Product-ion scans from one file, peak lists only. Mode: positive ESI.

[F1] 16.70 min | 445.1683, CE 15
质荷比	相对强度
53.9421	4
90.0530	4
92.9639	4
148.1477	4
178.2249	7
179.1597	2
196.8760	4
199.8313	4
208.8734	4
214.8249	4
227.1092	4
233.0079	5
253.1458	4
269.0784	20
269.1362	100
287.0683	4
400.4395	4
403.1288	5
439.8458	5
445.1666	83

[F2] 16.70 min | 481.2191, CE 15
质荷比	相对强度
91.9963	3
92.0861	2
115.0929	3
180.1022	6
245.1640	3
247.1923	3
251.2404	3
305.1001	5
305.1196	3
305.1391	3
305.1863	100
317.9363	3
340.8351	3
356.1337	5
429.1404	3
442.7825	3
481.2188	44

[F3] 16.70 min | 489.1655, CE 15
质荷比	相对强度
57.9777	5
63.0541	7
90.0754	4
140.9015	6
181.1371	6
204.0526	7
213.1241	8
313.0684	7
313.1071	8
313.1328	29
320.2413	6
331.1438	42
399.6813	7
407.7661	6
429.1055	8
429.1433	12
433.1462	7
434.4985	6
466.0258	11
467.6664	7
471.1527	10
489.1656	100

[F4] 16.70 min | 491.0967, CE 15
质荷比	相对强度
95.0537	3
100.0482	5
106.8555	5
154.0002	6
192.1223	5
212.8771	3
218.1898	3
233.0087	6
272.2434	6
307.9341	6
314.1322	5
316.0130	24
339.0085	6
357.0752	7
371.0430	100
376.0339	9
388.0339	15
389.0541	7
390.0148	26
413.0542	10
431.0642	33
432.0281	6
436.1332	6
449.0745	17
450.0353	17
481.3614	5

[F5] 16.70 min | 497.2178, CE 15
质荷比	相对强度
62.8924	1
125.9057	2
193.0129	2
198.9747	1
208.9333	1
226.2572	1
321.1714	3
327.1227	4
364.1570	2
365.8782	2
372.2631	2
396.1529	2
453.2293	2
470.1540	2
497.2175	100

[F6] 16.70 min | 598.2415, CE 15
质荷比	相对强度
74.9926	3
90.9417	4
130.0042	5
178.2259	6
183.9158	4
201.9713	3
220.8357	5
226.0137	3
283.0951	33
284.0937	100
301.1073	4
302.1051	15
358.9209	5
416.4452	5
459.8316	5
472.5398	5
510.2606	37
554.2513	27
581.7196	5
591.2983	5
598.2444	34

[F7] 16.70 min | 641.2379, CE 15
质荷比	相对强度
126.9506	2
134.0309	2
178.2276	4
183.8241	2
210.8417	2
213.0943	2
282.7419	2
309.3534	2
499.3511	2
627.4316	3
641.2377	100

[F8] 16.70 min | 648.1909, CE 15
质荷比	相对强度
65.9572	4
91.8719	4
111.1107	4
119.0577	2
139.0340	2
205.0748	3
205.8433	3
221.9035	3
296.1261	48
336.6844	4
380.3778	3
380.9341	4
472.1584	100
600.6182	4
636.8329	4
648.1904	64

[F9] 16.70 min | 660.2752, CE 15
质荷比	相对强度
61.0651	3
62.0004	3
72.9731	5
72.9916	6
106.0054	3
138.0769	5
176.0705	98
309.1801	21
359.1608	10
430.1096	5
465.7635	5
479.8347	3
484.0936	6
484.2440	100
554.7503	5
583.5016	6
617.2034	6
644.6215	5

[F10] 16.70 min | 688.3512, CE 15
质荷比	相对强度
76.9074	1
114.0665	100
202.0547	1
293.1472	2
316.8151	1
338.3640	1
351.3787	1
354.4128	1
395.4434	1
415.1826	1
542.4396	1
688.3500	3

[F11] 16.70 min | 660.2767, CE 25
质荷比	相对强度
80.0644	6
94.8683	6
104.9779	6
106.8991	6
141.8922	5
162.2075	5
176.0704	100
186.9713	3
192.2284	5
206.7557	5
213.8233	6
245.8758	4
284.2644	5
293.1000	6
301.1538	8
309.1807	11
491.8434	5
506.7374	6
552.7578	5
559.7235	5
583.9538	7

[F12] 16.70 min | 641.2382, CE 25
质荷比	相对强度
50.9632	1
67.9448	1
111.9596	2
118.0590	1
124.1396	1
135.8358	1
178.2274	3
218.2056	1
222.0022	1
284.8820	1
290.2459	1
295.8616	1
299.0149	1
302.2688	1
366.2543	1
366.3132	1
442.3438	2
624.1962	2
627.1093	1
641.2377	100

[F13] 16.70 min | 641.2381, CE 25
质荷比	相对强度
85.0476	2
175.0510	2
227.1194	2
315.1311	2
346.1794	2
459.2365	3
512.9041	2
579.3229	2
641.2377	100

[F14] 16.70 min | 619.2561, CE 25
质荷比	相对强度
90.0424	2
103.0391	5
127.0930	2
178.2270	6
309.7480	2
325.0500	1
561.2479	9
569.8228	2
619.2559	100

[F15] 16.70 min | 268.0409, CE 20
质荷比	相对强度
100.0758	3
122.0574	3
125.1309	2
136.0620	2
178.2253	8
186.9829	2
198.0236	7
208.0079	2
216.8906	4
220.2463	1
222.1238	23
223.0192	6
226.0191	21
226.8755	4
226.9845	2
227.0590	18
227.0956	10
240.0459	100
244.8859	17
245.0116	3
245.0479	4
245.0697	52
245.1063	13
250.1432	3
263.0801	13
263.1166	4
268.0404	3

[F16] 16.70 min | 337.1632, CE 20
质荷比	相对强度
80.9668	2
145.9262	2
203.0706	3
204.0739	3
225.2190	2
248.2283	1
291.9112	2
296.8076	2
299.0437	2
308.9009	3
309.9005	2
319.1542	19
337.1628	100

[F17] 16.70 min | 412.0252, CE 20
质荷比	相对强度
65.0632	3
114.0663	6
145.9505	5
173.0984	3
200.7826	5
235.1695	8
246.0079	23
262.1472	5
280.1554	6
288.0285	52
290.0234	10
365.9279	6
369.0173	7
370.0003	17
370.9986	100
384.0449	43
391.9943	6
395.1592	6

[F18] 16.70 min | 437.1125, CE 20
质荷比	相对强度
59.0282	4
141.9430	4
178.2271	13
190.9026	4
230.8487	4
239.8385	2
239.8513	3
255.1187	2
261.0790	10
261.1112	11
261.1253	5
279.0903	51
293.9566	4
297.1009	15
303.0903	46
305.1070	4
317.0690	4
318.0667	4
321.1010	20
325.3977	3
333.1010	15
335.0793	11
337.0956	4
357.1016	9
375.1136	5
377.0908	100
379.1065	6
389.0909	27
437.1129	36

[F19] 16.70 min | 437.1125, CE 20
质荷比	相对强度
76.8780	5
79.9938	3
91.9102	3
133.0713	5
208.1001	4
213.2295	6
246.7348	5
250.9398	6
261.1106	6
279.0904	21
284.8316	4
293.9593	8
297.1008	69
302.1067	5
303.0903	22
307.0856	6
311.8431	5
320.1174	10
321.1008	65
333.1006	15
335.0794	11
344.1158	6
347.0812	5
351.0276	5
357.1010	10
363.1098	5
375.1128	8
377.0909	100
379.1057	9
389.0913	44
437.1114	53

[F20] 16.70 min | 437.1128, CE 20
质荷比	相对强度
118.9714	6
137.0599	2
151.0753	3
152.1627	1
161.0597	2
171.0799	4
178.9927	5
194.9763	3
221.0026	2
261.0493	4
261.0765	4
261.1114	7
261.1260	2
261.1465	2
261.1953	3
279.0537	3
279.0904	13
285.1121	7
297.1007	5
303.0905	38
307.0877	2
321.0649	3
321.1007	13
326.1148	2
327.1230	4
333.1004	4
335.0792	2
341.3695	2
350.1955	2
357.1021	2
377.0908	100
379.1071	2
389.0911	5
419.0724	3
437.1118	8

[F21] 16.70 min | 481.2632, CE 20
质荷比	相对强度
65.0298	2
78.9155	2
116.1530	2
120.8855	2
137.0200	2
176.8937	2
180.1024	2
305.1012	4
305.1864	7
327.1830	2
333.7852	2
398.7719	2
473.5584	2
481.2630	100

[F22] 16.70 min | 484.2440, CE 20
质荷比	相对强度
52.0037	1
107.8722	1
171.0804	2
176.0705	100
178.2278	3
188.0365	1
199.8180	1
228.1019	1
258.2208	1
269.0843	3
291.1703	4
309.1814	6
316.3356	1
349.3358	1
403.0883	1
443.1041	1
478.5784	1

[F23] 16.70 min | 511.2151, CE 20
质荷比	相对强度
178.2268	1
335.0890	7
511.2152	100

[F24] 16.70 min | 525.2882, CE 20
质荷比	相对强度
56.0737	4
61.9324	4
105.0962	7
148.0412	6
164.2015	6
174.8069	6
175.8462	3
178.2272	11
216.9924	8
313.2582	6
373.3761	6
431.2430	7
479.7057	7
525.2885	100

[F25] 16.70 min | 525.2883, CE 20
质荷比	相对强度
50.9874	3
54.0713	2
66.0474	3
66.8971	5
132.8214	5
178.2267	9
195.8947	5
199.7704	4
203.1237	5
260.2840	3
289.9405	5
339.3675	5
349.1991	13
350.3395	3
380.8935	5
475.8659	5
499.3185	5
525.2885	100

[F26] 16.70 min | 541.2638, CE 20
质荷比	相对强度
51.9086	3
82.9380	5
91.9248	6
157.1826	3
169.0101	5
175.1498	5
237.9969	5
271.0859	3
286.9635	5
305.1870	6
463.4091	6
471.2287	5
529.9410	6
541.2631	100

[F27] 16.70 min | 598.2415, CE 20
质荷比	相对强度
78.9887	2
87.0085	2
96.9906	2
99.0660	1
100.0530	1
178.2278	6
180.8932	1
202.0791	2
215.0014	1
220.8971	2
283.0956	19
284.0934	100
285.0904	2
299.1840	1
301.1050	3
302.1035	18
302.1349	1
309.1224	2
325.1215	2
353.2770	2
408.1814	2
426.1928	3
445.8876	2
510.2633	10
554.2499	3
574.9333	2
598.2426	2

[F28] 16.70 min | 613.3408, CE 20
质荷比	相对强度
65.0478	3
111.9216	5
124.9190	5
137.1746	5
178.2281	9
188.9008	5
190.9514	5
256.1786	5
281.7263	4
381.2928	5
411.3361	5
530.7848	5
607.1857	4
613.3412	100

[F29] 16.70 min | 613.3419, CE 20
质荷比	相对强度
76.0267	3
113.0277	2
138.1724	4
198.0180	4
217.7858	4
359.9165	4
364.0880	2
373.9668	4
395.3910	4
399.2993	3
608.8342	4
613.3414	100

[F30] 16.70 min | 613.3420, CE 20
质荷比	相对强度
95.9154	3
105.0459	5
111.9530	5
114.1551	4
129.8460	5
152.8510	5
154.9127	4
155.0394	3
294.8717	5
305.7290	3
306.3802	4
318.9297	5
364.7621	3
368.3916	4
369.3022	5
426.3266	5
431.7344	5
454.2646	5
478.6855	5
512.6681	5
524.9976	5
530.0630	5
576.2805	5
613.3417	100

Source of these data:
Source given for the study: Homo sapiens
Study: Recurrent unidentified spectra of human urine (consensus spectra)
